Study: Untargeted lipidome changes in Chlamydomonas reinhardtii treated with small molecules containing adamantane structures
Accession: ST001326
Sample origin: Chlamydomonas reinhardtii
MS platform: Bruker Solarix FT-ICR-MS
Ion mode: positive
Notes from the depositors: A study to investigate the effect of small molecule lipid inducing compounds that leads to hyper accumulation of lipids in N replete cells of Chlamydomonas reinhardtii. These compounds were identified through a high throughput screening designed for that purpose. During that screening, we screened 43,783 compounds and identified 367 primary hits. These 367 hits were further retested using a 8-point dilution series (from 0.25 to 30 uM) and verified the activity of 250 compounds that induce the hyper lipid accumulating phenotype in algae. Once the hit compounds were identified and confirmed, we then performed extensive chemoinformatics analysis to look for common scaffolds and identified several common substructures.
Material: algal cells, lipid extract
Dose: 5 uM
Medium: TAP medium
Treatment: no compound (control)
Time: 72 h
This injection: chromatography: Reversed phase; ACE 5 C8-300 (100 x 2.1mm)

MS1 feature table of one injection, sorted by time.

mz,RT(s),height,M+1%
646.397,1049,2.1e6,-
647.330,1049,1.9e6,-
637.272,1051,2.0e6,43
646.440,1053,2.3e6,-
646.962,1057,2.6e6,-
646.496,1057,1.9e6,-
1932.556,1062,5.0e6,-
1936.731,1063,5.7e6,-
1945.132,1063,2.9e6,-
1936.712,1065,5.8e6,-
646.997,1066,2.2e6,-
1940.892,1067,4.8e6,-
1186.704,1070,1.7e6,-
646.500,1070,1.7e6,-
602.375,1072,2.8e6,-
583.386,1072,2.2e6,60
646.520,1072,2.0e6,-
647.403,1073,2.0e6,-
567.394,1075,4.1e6,50
1945.114,1075,2.9e6,-
567.410,1075,2.2e6,-
1186.563,1076,1.9e6,92
567.377,1076,5.5e6,39
567.348,1076,2.9e6,44
283.693,1076,1.9e6,43
1186.766,1078,3.7e6,100
652.444,1078,1.9e6,40
756.401,1080,2.2e6,54
1936.677,1080,5.8e6,-
1932.503,1080,5.3e6,-
1940.869,1082,4.7e6,-
1928.347,1082,4.3e6,-
1924.210,1082,3.0e6,-
647.067,1082,2.4e6,-
601.344,1083,7.7e6,44
300.693,1083,5.0e6,43
602.399,1083,4.8e6,-
601.414,1084,6.6e6,44
650.403,1085,2.3e6,45
603.395,1085,1.7e6,-
